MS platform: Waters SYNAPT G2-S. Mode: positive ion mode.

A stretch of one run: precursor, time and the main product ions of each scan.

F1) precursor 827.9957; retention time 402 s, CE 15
Mass: 120.0786,146.9848,184.0711,184.0748,445.3537,624.8334,645.4686,645.4775,645.4960,668.6496,679.9146,728.3442,733.0461,749.1698,769.4667,769.4841,770.4902,771.4701,785.9845,798.8894,799.6669,803.3792
I: 22,35,52,23,22,27,37,100,79,22,25,33,32,38,20,85,51,30,20,28,22,40

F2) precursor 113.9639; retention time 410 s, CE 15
Mass: 51.0765,55.0824,61.2910,104.5692,105.3490
I: 100,50,44,59,69

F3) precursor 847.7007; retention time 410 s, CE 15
Mass: 84.0819,110.0711,120.0806,152.1207,187.1478,199.9203,226.1513,340.1330,467.2791,523.2336,587.7822,595.8177,698.7291,758.0521,758.3864,774.9269,785.2521,801.5317,817.0853,822.4294,830.4283,835.1539
I: 37,43,53,41,37,60,36,37,42,58,56,43,42,83,40,38,97,100,53,97,48,53

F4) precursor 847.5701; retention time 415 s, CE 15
Mass: 86.0980,102.0531,125.0018,172.1157,184.0721,231.0913,324.1463,398.8303,478.9428,490.5002,554.7974,606.3227,659.3205,678.0827,680.9874,683.8557,701.8354,761.0293,776.7726,803.8839,805.4703,834.9748
I: 50,51,62,45,86,46,49,46,51,63,45,61,59,93,82,72,100,51,71,70,51,89

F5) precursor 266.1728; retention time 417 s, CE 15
Mass: 68.9354,69.9461,70.0508,73.9914,89.9812,93.9651,94.9231,112.1329,117.0455,132.9061,150.1393,156.8899,161.0266,193.8547,202.0474,208.0178,211.7664,213.0965,224.1996,224.9698,229.8802,243.1049
I: 99,58,68,42,32,47,87,40,40,49,27,25,27,32,48,29,100,23,23,23,29,24

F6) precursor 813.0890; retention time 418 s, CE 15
Mass: 86.0973,125.0005,184.0732,184.2094,185.0765,379.7234,730.3545,745.2914,801.4439
I: 21,11,100,5,14,4,4,4,5

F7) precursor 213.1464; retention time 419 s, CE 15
Mass: 96.9614,106.0772,113.9642,127.0573,133.9309,158.8903,163.1488,168.1682,200.8164
I: 48,38,100,45,45,38,69,69,60

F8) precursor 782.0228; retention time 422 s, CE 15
Mass: 86.0974,125.0017,164.0388,184.0735,185.0774,382.6869,407.8125,577.5239,599.4976,657.9655,723.4858,779.5937
I: 11,7,15,100,6,4,4,7,12,5,8,4

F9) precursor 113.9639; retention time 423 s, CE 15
Mass: 56.8679,86.7799
I: 100,17

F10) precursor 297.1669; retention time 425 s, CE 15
Mass: 73.9368,76.9151,83.8715,87.9613,92.9750,95.9239,117.9584,122.0581,133.9104,159.0019,159.9642,198.0636,215.1034,218.0184,227.2532,233.0670,236.1684,254.2058,257.9037,278.1740,293.1904,297.1661
I: 3,3,2,4,2,7,3,4,2,5,3,3,2,2,2,3,4,2,2,2,2,100

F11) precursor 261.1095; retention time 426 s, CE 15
Mass: 67.9876,72.9357,74.0596,93.0532,105.0721,116.0510,129.0684,130.0644,133.9131,134.0959,136.1192,137.1188,144.8296,157.9660,178.9528,179.1190,188.1071,219.8806,221.0579,233.1887,242.1966,261.1110
I: 7,6,11,7,17,11,10,6,26,6,100,7,31,10,7,6,8,10,7,10,6,9

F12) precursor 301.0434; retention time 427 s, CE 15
Mass: 108.0818,119.0620,127.0539,128.1092,128.8748,131.0572,136.0740,140.9138,147.9977,157.9660,177.0076,178.9425,186.1334,203.0901,226.1767,229.8350,241.8958,245.8916,259.0985,260.0332,261.0182,262.0121
I: 17,16,18,17,24,29,31,17,22,18,35,25,35,16,21,100,35,25,31,22,24,26

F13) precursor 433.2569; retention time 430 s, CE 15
Mass: 86.0957,119.0154,135.0794,151.9871,162.9484,175.0821,184.0733,221.1242,233.9536,265.8006,292.3064,297.8194,313.1790,317.0698,333.2430,351.1300,356.8234,358.8035,401.1228,405.1633,411.0539,433.2578
I: 7,9,5,5,7,5,8,5,4,5,6,6,10,4,5,5,6,8,6,7,6,100

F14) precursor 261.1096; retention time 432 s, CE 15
Mass: 51.9961,56.9395,69.8948,76.0693,82.9235,85.0907,85.1169,113.8710,128.0871,131.8784,133.0267,151.9757,154.0680,164.8177,175.0091,178.9465,186.1148,186.9870,189.1680,202.0058,227.2557,244.1164
I: 24,41,38,78,40,36,27,28,23,25,32,29,36,27,31,26,27,32,100,29,48,23

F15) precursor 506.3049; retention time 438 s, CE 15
Mass: 112.9920,136.8804,154.1269,163.0186,173.0097,174.9034,188.0677,194.1279,210.1078,233.9102,269.9823,292.1375,308.1526,315.0917,397.2148,408.8649,410.1195,436.1905,470.2991,480.2584,491.2979,506.3076
I: 2,3,3,3,2,2,2,2,17,4,2,2,2,3,2,3,3,3,6,2,2,100

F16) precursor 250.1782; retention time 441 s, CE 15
Mass: 52.9365,53.0560,60.9631,68.9933,71.0004,72.0086,77.0067,81.0350,132.9049,141.0613,149.9056,149.9100,163.0856,167.9185,168.9057,169.8563,182.1483,192.1125,204.9946,221.0559,227.2116,239.8721
I: 50,19,25,70,59,24,18,21,68,57,100,50,27,40,26,24,46,29,31,19,20,22

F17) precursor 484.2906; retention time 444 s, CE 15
Mass: 74.0985,124.9705,125.0062,131.0796,145.0994,146.1033,233.8635,234.8767,244.1738,263.8469,280.8099,297.1725,315.1226,342.8427,358.0543,389.7755,397.0277,417.8066,439.2122,447.1393,481.4281,484.2918
I: 12,9,13,8,10,8,25,8,8,12,13,18,14,9,9,12,10,15,15,10,9,100

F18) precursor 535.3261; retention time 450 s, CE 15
Mass: 57.8926,104.1066,148.0032,236.2034,306.7195,346.1554,359.2267,359.2406,372.3870,413.2594,413.2721,425.2384,461.8710,468.4015,474.3034,476.6756,494.2924,495.3113,496.8770,502.2620,528.8144,535.3247
I: 2,3,5,2,4,2,3,3,2,3,3,2,2,2,3,2,2,4,2,3,2,100

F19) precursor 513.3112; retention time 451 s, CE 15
Mass: 81.0692,83.0143,98.0342,107.0846,126.0203,131.0887,189.1602,199.1455,200.0132,210.2253,270.7416,315.1300,368.7270,390.7277,407.2415,412.7174,418.7333,445.3180,462.2613,472.4742,498.6799,513.3107
I: 2,2,2,2,3,3,2,1,2,2,2,2,3,2,3,2,2,2,2,3,2,100

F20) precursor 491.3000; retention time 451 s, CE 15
Mass: 117.0536,239.0131,245.0173,250.0672,268.0681,281.0823,297.1270,316.1406,319.0980,322.9391,333.7109,337.1684,345.8586,371.9493,376.2730,390.2159,406.3300,428.0598,429.3676,433.2802,462.0482,491.2974
I: 2,4,2,2,2,2,3,2,2,3,2,2,2,2,3,3,3,3,5,3,3,100

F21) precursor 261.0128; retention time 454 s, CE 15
Mass: 70.1034,70.8950,71.0481,71.9482,78.9820,99.0375,103.9457,110.0735,114.9731,115.0527,135.1559,153.0657,168.8634,169.9311,171.0000,173.0345,183.8477,186.1593,198.7625,202.8663,233.2392,239.8094
I: 64,48,90,48,73,100,43,48,48,50,48,74,58,44,49,45,49,46,46,56,48,52

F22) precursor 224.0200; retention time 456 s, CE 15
Mass: 79.0536,95.9529,129.0685,134.0948,136.1246,137.9600,138.9656,150.9150,165.0705,165.9781,167.0901,167.9945,173.0265,181.0888,185.8582,187.0942,195.1160,208.0311
I: 25,33,37,39,30,19,25,30,23,24,33,100,24,25,19,20,27,24

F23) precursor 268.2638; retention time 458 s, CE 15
Mass: 88.0271,100.0743,112.9212,123.0130,135.0176,144.0917,148.1872,171.0286,171.1088,183.1161,184.8861,187.0081,188.8678,241.1221,244.1106,253.0995,259.8238
I: 76,100,27,37,31,49,29,31,37,45,67,53,71,37,43,63,31

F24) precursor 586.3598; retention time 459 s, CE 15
Mass: 197.0446,259.0505,264.2681,302.8434,319.7894,323.0924,336.7907,342.7826,355.9683,372.7156,385.1730,386.1795,393.8984,449.0059,468.3143,511.2475,529.2917,540.8697,552.1863,555.6483,562.1429,586.3599
I: 1,1,1,1,1,1,1,2,1,1,2,1,1,1,2,2,2,1,1,3,5,100

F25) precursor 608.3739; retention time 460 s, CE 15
Mass: 106.8576,122.9742,171.1533,177.1136,183.1062,346.7955,367.3524,411.7639,418.3803,492.9966,494.4393,522.3729,525.2061,532.3524,550.8145,573.2140,577.7159,579.6095,590.3472,594.8886,606.6802,608.3745
I: 23,2,1,2,2,1,2,2,2,2,2,2,2,1,2,2,3,3,1,2,2,100

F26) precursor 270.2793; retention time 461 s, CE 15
Mass: 51.0645,62.0316,67.0690,70.9811,72.9854,73.0385,88.0776,89.8721,93.9991,114.1496,114.9919,116.8640,182.8873,183.7825,192.1140,194.1910,203.0137,229.9161,238.7654,260.2680,260.9994,270.2797
I: 3,4,4,6,2,6,7,12,3,2,3,4,3,3,3,4,4,3,3,3,6,100

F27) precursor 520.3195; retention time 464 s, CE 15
Mass: 154.9331,184.8915,189.9884,201.0509,207.9367,279.9008,321.8524,326.0229,337.2748,338.7598,340.7739,342.7984,357.8296,371.2378,372.3028,417.9867,420.0009,424.6637,432.2689,467.2746,506.5461,520.3193
I: 5,4,3,3,3,3,4,4,6,3,4,4,3,4,3,3,3,4,4,6,4,100

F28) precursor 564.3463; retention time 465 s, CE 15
Mass: 135.0824,147.0350,166.9171,177.0224,184.0762,245.0538,274.8631,278.1083,295.7426,298.1295,351.2013,401.4780,402.7619,413.0376,418.6975,450.7136,459.7526,509.2732,540.3413,546.0847,562.5991,564.3444
I: 9,15,4,7,9,18,6,5,5,4,8,5,5,4,10,6,5,5,9,12,6,100

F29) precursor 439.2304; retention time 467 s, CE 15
Mass: 85.0284,108.0434,118.0184,139.0108,160.1203,163.0439,184.0747,191.1070,203.1750,211.0912,213.1283,226.2574,227.0625,234.0425,237.0927,284.9749,298.2662,342.0267,347.1073,374.8738,410.0992,439.2288
I: 20,20,11,10,21,8,22,13,8,14,7,12,8,8,11,20,10,17,15,19,11,100

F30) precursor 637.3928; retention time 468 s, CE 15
Mass: 86.0970,147.1032,219.7446,258.1470,353.9671,373.7463,396.1879,424.8151,527.2392,532.8829,550.3291,553.1133,576.1302,581.4529,584.5977,584.9394,594.0095,594.2974,602.5380,613.6979,620.1080,637.3906
I: 1,2,1,3,3,2,2,2,2,2,2,2,2,3,2,2,2,2,2,1,4,100
